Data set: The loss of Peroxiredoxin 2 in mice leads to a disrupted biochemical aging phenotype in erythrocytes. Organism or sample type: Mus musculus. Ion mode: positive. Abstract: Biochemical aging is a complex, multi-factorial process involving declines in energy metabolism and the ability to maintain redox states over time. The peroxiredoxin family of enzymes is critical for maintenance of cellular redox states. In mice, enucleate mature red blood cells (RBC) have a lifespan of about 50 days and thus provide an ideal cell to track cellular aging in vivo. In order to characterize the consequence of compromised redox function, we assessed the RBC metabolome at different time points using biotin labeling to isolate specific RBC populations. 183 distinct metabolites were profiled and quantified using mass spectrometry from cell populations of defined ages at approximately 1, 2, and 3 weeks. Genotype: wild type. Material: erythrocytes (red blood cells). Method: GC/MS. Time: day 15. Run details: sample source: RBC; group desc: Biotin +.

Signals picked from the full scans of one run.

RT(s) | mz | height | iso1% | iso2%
181 | 114.5 | 3.6e6 | - | -
182 | 129.6 | 1.7e6 | - | -
182 | 236.1 | 7.3e5 | - | -
182 | 171.2 | 8.7e5 | - | -
182 | 184.9 | 5.6e6 | - | -
182 | 237.1 | 1.6e6 | - | -
183 | 221.1 | 8.7e7 | 22 | 12
183 | 205.1 | 6.7e6 | 21 | 20
183 | 219.0 | 1.5e6 | - | -
183 | 95.1 | 1.3e6 | - | -
183 | 219.5 | 8.5e5 | - | -
183 | 218.5 | 3.3e5 | - | -
184 | 151.2 | 3.4e5 | - | -
185 | 129.6 | 4.6e5 | - | -
185 | 187.3 | 9.0e5 | - | -
187 | 130.1 | 3.6e6 | - | -
187 | 144.2 | 1.2e6 | - | -
188 | 244.1 | 7.2e5 | 23 | 7
189 | 151.1 | 1.6e6 | - | -
189 | 152.1 | 3.9e5 | - | -
189 | 66.1 | 3.7e5 | - | -
191 | 152.3 | 5.2e5 | - | -
191 | 147.1 | 8.2e6 | 17 | 9
191 | 153.0 | 4.5e6 | - | -
191 | 155.0 | 1.8e6 | 12 | 8
191 | 66.0 | 1.0e6 | - | -
191 | 154.1 | 9.4e5 | - | -
191 | 131.0 | 7.8e5 | - | -
191 | 181.1 | 7.7e5 | 21 | -
191 | 146.2 | 6.2e5 | - | -
191 | 183.1 | 3.4e5 | - | -
191 | 52.1 | 3.3e5 | - | -
191 | 145.9 | 5.5e5 | - | -
191 | 93.1 | 3.4e5 | - | -
191 | 89.1 | 1.2e6 | 8 | -
192 | 56.1 | 4.1e5 | - | -
192 | 116.1 | 7.8e5 | - | -
196 | 97.0 | 3.4e5 | - | -
197 | 149.1 | 3.4e5 | - | -
197 | 151.1 | 4.1e5 | - | -
198 | 56.1 | 1.3e6 | - | -
198 | 69.1 | 8.9e5 | - | -
198 | 144.2 | 6.2e5 | 19 | -
198 | 88.7 | 7.2e5 | - | -
198 | 59.1 | 5.1e5 | 10 | 15
198 | 100.0 | 4.4e5 | - | -
199 | 89.1 | 1.5e6 | 13 | 6
199 | 204.2 | 5.6e5 | - | -
201 | 143.1 | 4.3e5 | - | -
202 | 147.1 | 1.1e7 | 16 | 7
202 | 203.2 | 1.1e6 | 15 | 11
202 | 146.0 | 9.1e5 | - | -
202 | 66.0 | 8.8e5 | - | -
202 | 131.0 | 5.4e5 | - | -
203 | 114.1 | 5.0e5 | - | -
203 | 170.1 | 7.0e5 | 10 | 4
203 | 120.1 | 4.1e5 | - | -
204 | 58.1 | 1.1e7 | - | -
204 | 101.1 | 9.3e6 | - | -
204 | 86.1 | 4.5e6 | 6 | -
204 | 72.1 | 3.1e6 | - | -
204 | 56.1 | 1.0e6 | - | -
204 | 57.1 | 5.5e5 | - | -
204 | 85.1 | 4.3e5 | - | -
204 | 143.0 | 9.0e5 | - | -
204 | 142.0 | 5.1e5 | - | -
205 | 159.1 | 8.2e6 | 15 | 4
205 | 116.1 | 5.0e6 | 11 | 5
205 | 158.1 | 2.6e6 | - | -
205 | 100.1 | 1.2e6 | - | -
205 | 142.3 | 8.7e5 | - | -
205 | 54.1 | 3.6e5 | - | -
205 | 73.0 | 2.8e7 | - | -
205 | 70.1 | 2.2e7 | 8 | -
205 | 144.1 | 1.5e7 | 12 | 5
205 | 75.0 | 6.9e6 | 8 | -
205 | 102.1 | 5.3e6 | 13 | 4
205 | 74.1 | 3.8e6 | - | -
205 | 69.1 | 3.5e6 | - | -
205 | 59.1 | 2.0e6 | - | -
205 | 115.4 | 1.1e6 | - | -
205 | 68.1 | 9.7e5 | - | -
205 | 131.1 | 6.5e5 | - | -
205 | 64.5 | 5.7e5 | - | -
205 | 55.1 | 5.7e5 | - | -
205 | 61.1 | 5.4e5 | 11 | -
205 | 60.1 | 4.4e5 | - | -
207 | 129.3 | 4.7e5 | - | -
207 | 130.1 | 4.7e6 | 11 | 4
207 | 59.1 | 4.3e5 | - | -
210 | 172.3 | 5.2e5 | - | -
210 | 174.1 | 2.3e7 | 18 | 8
210 | 100.0 | 1.8e7 | 10 | 5
210 | 73.0 | 1.5e7 | 9 | -
210 | 59.1 | 5.3e6 | 9 | 4
210 | 86.1 | 3.6e6 | 11 | 6
210 | 189.2 | 1.3e6 | 17 | -
210 | 58.1 | 5.7e5 | - | -
210 | 171.5 | 3.7e5 | - | -
210 | 115.1 | 3.6e5 | - | -
210 | 130.1 | 1.5e6 | - | -
210 | 173.2 | 1.3e6 | - | -
210 | 117.1 | 8.3e5 | - | -
210 | 131.1 | 8.3e5 | - | -
210 | 114.1 | 5.6e5 | - | -
210 | 116.1 | 5.0e5 | - | -
210 | 85.2 | 4.1e5 | - | -
210 | 98.8 | 4.0e5 | - | -
210 | 237.0 | 3.5e5 | 20 | -
211 | 112.3 | 9.9e5 | - | -
211 | 56.1 | 1.4e7 | - | -
211 | 71.1 | 6.3e6 | - | -
211 | 113.1 | 5.2e6 | - | -
211 | 70.1 | 2.2e6 | - | -
211 | 55.1 | 8.3e5 | - | -
211 | 54.1 | 6.9e5 | - | -
211 | 68.0 | 3.4e5 | - | -
212 | 163.1 | 2.0e6 | 15 | 9
212 | 151.1 | 4.5e5 | 17 | 10
213 | 171.1 | 3.0e6 | 20 | -
213 | 142.3 | 2.3e6 | - | -
213 | 141.3 | 6.1e5 | - | -
213 | 155.8 | 4.6e5 | - | -
213 | 144.1 | 7.3e7 | 12 | 4
213 | 158.1 | 2.2e7 | 14 | 4
213 | 70.1 | 4.4e6 | - | -
213 | 72.0 | 3.8e6 | - | -
213 | 142.7 | 3.7e6 | - | -
213 | 58.1 | 2.2e6 | - | -
213 | 86.1 | 1.9e6 | - | -
213 | 71.2 | 1.8e6 | - | -
213 | 98.1 | 1.7e6 | - | -
213 | 56.1 | 1.7e6 | - | -
213 | 57.1 | 1.7e6 | - | -
213 | 156.9 | 1.5e6 | - | -
213 | 141.9 | 1.3e6 | - | -
213 | 55.1 | 1.2e6 | - | -
213 | 101.2 | 1.0e6 | - | -
213 | 84.1 | 9.2e5 | - | -
213 | 115.1 | 6.6e5 | - | -
213 | 69.1 | 6.2e5 | - | -
213 | 173.2 | 5.9e5 | 16 | 10
213 | 116.1 | 5.9e5 | - | -
213 | 99.2 | 5.7e5 | - | -
213 | 130.2 | 4.5e5 | - | -
213 | 68.1 | 4.3e5 | - | -
213 | 87.1 | 4.1e5 | - | -
214 | 73.0 | 8.3e7 | 7 | 3
214 | 59.1 | 9.5e6 | 8 | 4
214 | 102.1 | 4.3e6 | 11 | 4
214 | 100.1 | 3.8e6 | - | -
214 | 114.1 | 1.8e6 | - | -
214 | 157.2 | 1.7e6 | - | -
214 | 128.1 | 8.8e5 | - | -
214 | 64.6 | 8.7e5 | - | -
214 | 85.2 | 4.5e5 | - | -
214 | 140.7 | 4.0e5 | - | -
214 | 54.1 | 3.9e5 | - | -
219 | 75.0 | 7.9e5 | - | -
219 | 72.0 | 5.4e6 | - | -
219 | 87.1 | 3.9e6 | 6 | -
219 | 58.1 | 2.9e6 | - | -
219 | 74.1 | 7.4e5 | - | -
219 | 70.1 | 3.6e5 | - | -
219 | 146.7 | 3.5e5 | - | -
220 | 71.0 | 4.0e5 | - | -
220 | 55.1 | 3.9e5 | - | -
220 | 129.3 | 6.0e5 | - | -
220 | 130.1 | 5.0e6 | 11 | 3
220 | 158.1 | 9.5e5 | 18 | 7
220 | 59.1 | 5.3e5 | - | -
220 | 116.0 | 3.8e5 | - | -
221 | 279.5 | 4.0e5 | - | -
222 | 281.1 | 2.0e7 | 26 | 16
222 | 265.1 | 2.7e6 | 23 | 17
222 | 207.1 | 1.8e6 | 21 | 11
222 | 193.1 | 1.5e6 | 21 | 10
222 | 191.1 | 1.3e6 | - | -
222 | 249.0 | 1.2e6 | - | -
222 | 280.0 | 1.0e6 | - | -
222 | 133.1 | 9.7e5 | - | -
222 | 279.1 | 7.1e5 | - | -
222 | 250.1 | 4.5e5 | - | -
222 | 251.1 | 4.4e5 | - | -
222 | 177.0 | 3.4e5 | 18 | -
222 | 278.5 | 3.4e5 | - | -
222 | 86.1 | 5.9e6 | 9 | -
222 | 58.1 | 6.9e5 | - | -
222 | 85.2 | 5.2e5 | - | -
222 | 56.1 | 3.4e5 | - | -
223 | 263.2 | 9.4e5 | - | -
223 | 219.8 | 5.5e5 | - | -
223 | 264.1 | 3.7e5 | - | -
223 | 73.0 | 9.4e6 | - | -
223 | 221.1 | 7.7e6 | 24 | 13
223 | 205.2 | 7.2e5 | - | -
223 | 189.1 | 5.6e5 | - | -
223 | 175.1 | 4.2e5 | - | -
223 | 262.2 | 3.4e5 | - | -
223 | 220.2 | 4.3e5 | - | -
